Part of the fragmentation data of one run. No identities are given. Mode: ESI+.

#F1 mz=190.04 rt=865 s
  190.1473 : 100

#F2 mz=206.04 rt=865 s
  102.9455 : 81
  124.0825 : 100

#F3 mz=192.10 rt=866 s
  136.1227 : 100

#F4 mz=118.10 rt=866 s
  58.0643 : 100
  59.0728 : 11
  59.9324 : 11
  61.9270 : 9
  71.9309 : 7
  72.9382 : 12
  76.9321 : 26

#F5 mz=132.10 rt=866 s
  61.9279 : 23
  62.9269 : 100
  90.8968 : 9
  90.9019 : 28
  103.9500 : 34

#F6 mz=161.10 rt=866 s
  51.0221 : 25
  57.9327 : 7
  91.0562 : 33
  117.0678 : 47
  129.0676 : 10
  133.0597 : 40
  145.0682 : 21
  146.0867 : 42
  161.0985 : 100

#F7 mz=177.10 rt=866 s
  65.0366 : 49
  77.0386 : 100
  79.0522 : 36
  91.0505 : 49
  93.0709 : 39
  94.8965 : 79
  95.0812 : 15
  105.0724 : 31
  107.0867 : 53
  121.0979 : 11
  131.0879 : 12
  135.1142 : 35
  135.9259 : 95
  149.0203 : 25

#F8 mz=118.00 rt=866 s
  57.9354 : 11
  58.0655 : 100
  59.0727 : 48
  59.9292 : 17
  61.9244 : 16
  72.9367 : 12
  76.9316 : 22
  89.9434 : 24

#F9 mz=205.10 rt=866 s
  105.0789 : 15
  123.0790 : 100
  149.0228 : 44

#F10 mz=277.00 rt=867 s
  57.0691 : 12
  102.0904 : 16
  120.8966 : 10
  124.9961 : 18
  181.9341 : 10
  184.0723 : 13
  196.9447 : 10
  208.9210 : 10
  209.9324 : 44
  223.9959 : 10
  226.0125 : 9
  235.1799 : 8
  239.9935 : 21
  240.0943 : 16
  240.9998 : 15
  242.0106 : 14
  252.0068 : 8
  254.9534 : 11
  256.0253 : 100
  257.9991 : 14
  269.0086 : 26
  272.9867 : 9

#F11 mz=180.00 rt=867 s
  180.0958 : 100

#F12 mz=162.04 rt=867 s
  57.9323 : 7
  70.0621 : 5
  70.0678 : 8
  72.0401 : 18
  73.0282 : 100
  88.0749 : 6
  116.0719 : 64
  144.0675 : 12
  146.0931 : 15

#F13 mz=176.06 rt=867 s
  134.9261 : 100
  160.1081 : 54
  161.0946 : 27

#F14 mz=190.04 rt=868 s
  65.0404 : 23
  77.0392 : 100

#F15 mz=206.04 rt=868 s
  124.0845 : 100
  150.0298 : 10

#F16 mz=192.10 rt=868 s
  55.0535 : 37
  56.0514 : 22
  67.0582 : 8
  74.0301 : 17
  79.0562 : 9
  80.0558 : 9
  91.0537 : 85
  92.0586 : 100
  93.0669 : 57
  95.0925 : 77
  106.0744 : 20
  108.0885 : 94
  109.0962 : 41
  111.0078 : 42
  116.0542 : 11
  121.0933 : 66
  121.1019 : 33
  122.1029 : 28
  135.1180 : 46
  136.1134 : 81

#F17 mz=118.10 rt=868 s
  58.0648 : 100
  59.0726 : 24
  59.9296 : 11
  61.9276 : 6
  72.9362 : 11
  76.9332 : 25

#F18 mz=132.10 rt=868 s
  62.9288 : 100
  77.0367 : 6
  90.9011 : 50
  103.9575 : 37

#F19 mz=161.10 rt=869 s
  118.0701 : 6
  133.0635 : 47
  146.0853 : 66
  159.1237 : 14
  161.1035 : 100

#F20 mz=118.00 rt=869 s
  56.0455 : 8
  57.9332 : 13
  58.0657 : 100
  59.0713 : 18
  59.9313 : 24
  61.9266 : 16
  72.0793 : 9
  72.9362 : 5
  76.9337 : 28

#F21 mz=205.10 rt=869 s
  57.0688 : 13
  77.0386 : 6
  79.0530 : 4
  95.0821 : 12
  107.0872 : 5
  123.0794 : 100
  149.0239 : 71

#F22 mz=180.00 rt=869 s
  96.8930 : 95
  108.0795 : 100

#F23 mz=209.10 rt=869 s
  53.0343 : 23
  77.0401 : 24
  79.0530 : 16
  81.0691 : 16
  91.0524 : 13
  93.0594 : 4
  105.0657 : 14
  109.0660 : 14
  137.0645 : 56
  151.0802 : 22
  152.0788 : 100
  153.1256 : 51
  167.1476 : 12
  191.0726 : 32
  192.9895 : 13

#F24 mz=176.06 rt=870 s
  67.9322 : 14
  91.0479 : 100
  93.9036 : 68
  134.9232 : 20
  160.1156 : 66

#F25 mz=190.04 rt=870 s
  134.1054 : 48
  145.9690 : 100

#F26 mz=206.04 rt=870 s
  73.0274 : 32
  124.0852 : 100

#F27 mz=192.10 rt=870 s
  55.0534 : 48
  56.0631 : 49
  93.0678 : 63
  105.0739 : 100
  136.1276 : 57

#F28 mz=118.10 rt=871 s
  55.9361 : 9
  57.9311 : 8
  58.0652 : 100
  59.0729 : 47
  59.9313 : 38
  61.9272 : 18
  71.9286 : 35
  72.9390 : 14
  76.9324 : 16

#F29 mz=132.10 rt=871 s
  62.9287 : 100
  90.9017 : 39
  90.9381 : 4
  102.9570 : 11
  103.9594 : 29

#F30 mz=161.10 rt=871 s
  77.0369 : 9
  91.0580 : 50
  105.0681 : 11
  115.0522 : 68
  133.0662 : 61
  146.0784 : 89
  161.0974 : 100

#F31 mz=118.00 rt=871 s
  58.0643 : 100
  59.0718 : 53
  59.9304 : 34
  61.9277 : 9
  71.9303 : 5
  72.9346 : 15
  76.9329 : 32

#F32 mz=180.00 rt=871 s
  108.0783 : 100

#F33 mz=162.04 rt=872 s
  58.9427 : 7
  70.0650 : 16
  72.0415 : 28
  73.0277 : 100
  116.0688 : 86
  133.0565 : 13
  144.0703 : 17

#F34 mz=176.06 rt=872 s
  131.0694 : 100

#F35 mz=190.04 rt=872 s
  102.9578 : 33
  117.0579 : 12
  133.0947 : 38
  148.9015 : 100

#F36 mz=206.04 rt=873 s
  55.0510 : 34
  124.0811 : 19
  149.0221 : 28
  150.0288 : 100
  160.0906 : 44

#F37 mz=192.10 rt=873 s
  79.0551 : 41
  119.0494 : 100

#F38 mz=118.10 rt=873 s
  58.0650 : 100
  59.0740 : 29
  59.9309 : 13
  61.9250 : 11
  76.9306 : 21
  85.9422 : 4
  89.9381 : 4

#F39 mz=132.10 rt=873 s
  56.9417 : 7
  62.9286 : 100
  72.9334 : 8
  90.9058 : 17
  103.9517 : 17
  103.9571 : 26

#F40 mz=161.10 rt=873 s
  73.9343 : 7
  115.0629 : 50
  133.0641 : 41
  133.1045 : 9
  145.0768 : 19
  146.0867 : 38
  161.0981 : 100

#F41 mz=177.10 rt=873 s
  50.9531 : 8
  57.9344 : 36
  59.0457 : 9
  67.0532 : 62
  77.0387 : 21
  79.0495 : 10
  91.0586 : 67
  94.9023 : 47
  101.0588 : 12
  107.0874 : 36
  121.0265 : 39
  121.0413 : 26
  121.1003 : 90
  135.9151 : 27
  135.9250 : 95
  135.9350 : 41
  149.0242 : 100

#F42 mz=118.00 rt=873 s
  58.0653 : 100
  59.0721 : 21
  59.9299 : 24
  72.9367 : 16
  76.9310 : 12

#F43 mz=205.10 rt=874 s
  67.0584 : 8
  81.0695 : 5
  93.0678 : 9
  121.0265 : 4
  123.0809 : 52
  149.0226 : 100

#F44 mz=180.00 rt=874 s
  73.0281 : 100

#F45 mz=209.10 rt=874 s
  77.0384 : 7
  79.0516 : 14
  81.0687 : 6
  91.0558 : 4
  93.0680 : 7
  95.0853 : 5
  109.0654 : 34
  135.1183 : 9
  137.0572 : 56
  149.9169 : 4
  152.0826 : 100
  165.0632 : 4
  167.1412 : 11

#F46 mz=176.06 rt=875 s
  176.1380 : 100

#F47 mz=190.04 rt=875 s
  102.9521 : 28
  131.8925 : 31
  148.8995 : 100

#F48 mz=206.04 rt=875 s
  123.0811 : 100
  124.0877 : 86
  148.1154 : 31

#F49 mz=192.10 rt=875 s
  132.0919 : 100

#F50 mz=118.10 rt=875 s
  55.9307 : 8
  57.9361 : 8
  58.0646 : 100
  59.0750 : 29
  59.9305 : 21
  61.9234 : 11
  72.9364 : 25
  76.9280 : 9
  76.9353 : 11
  98.9634 : 17

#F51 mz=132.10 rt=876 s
  56.9425 : 8
  62.9288 : 100
  84.9936 : 5
  90.9051 : 20
  103.9449 : 5
  103.9600 : 18

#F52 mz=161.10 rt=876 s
  91.0554 : 32
  133.0647 : 95
  146.0817 : 100

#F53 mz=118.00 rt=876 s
  58.0642 : 100
  59.0744 : 29
  59.9304 : 25
  61.9312 : 6

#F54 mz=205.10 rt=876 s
  95.0831 : 7
  123.0791 : 100
  149.0213 : 77

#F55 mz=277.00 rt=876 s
  57.0318 : 35
  182.9146 : 63
  184.0771 : 21
  209.9244 : 91
  235.1669 : 72
  256.0299 : 100
  269.0019 : 26

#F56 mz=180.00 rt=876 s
  180.0689 : 100

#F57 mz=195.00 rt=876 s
  65.0383 : 28
  77.0393 : 42
  91.0533 : 12
  95.0483 : 100
  107.0481 : 12
  109.1024 : 13
  121.0290 : 85
  123.1156 : 22
  167.0694 : 70
  177.1600 : 40

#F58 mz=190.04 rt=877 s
  62.9273 : 100

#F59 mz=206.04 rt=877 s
  124.0873 : 53
  191.1461 : 100

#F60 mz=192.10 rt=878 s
  105.0700 : 100

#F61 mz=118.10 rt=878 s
  58.0654 : 100
  59.0753 : 20
  59.9299 : 11
  71.9282 : 12
  72.9385 : 13

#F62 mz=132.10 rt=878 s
  62.9289 : 100
  103.9574 : 8

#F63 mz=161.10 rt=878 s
  77.0428 : 35
  91.0526 : 75
  115.0554 : 85
  133.0716 : 45
  161.0980 : 100

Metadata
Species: Mus musculus
Instrument: ABI Sciex 5600 TripleTOF
Material: serum
Genotype: wild type
Treatment: untreated control
Sample: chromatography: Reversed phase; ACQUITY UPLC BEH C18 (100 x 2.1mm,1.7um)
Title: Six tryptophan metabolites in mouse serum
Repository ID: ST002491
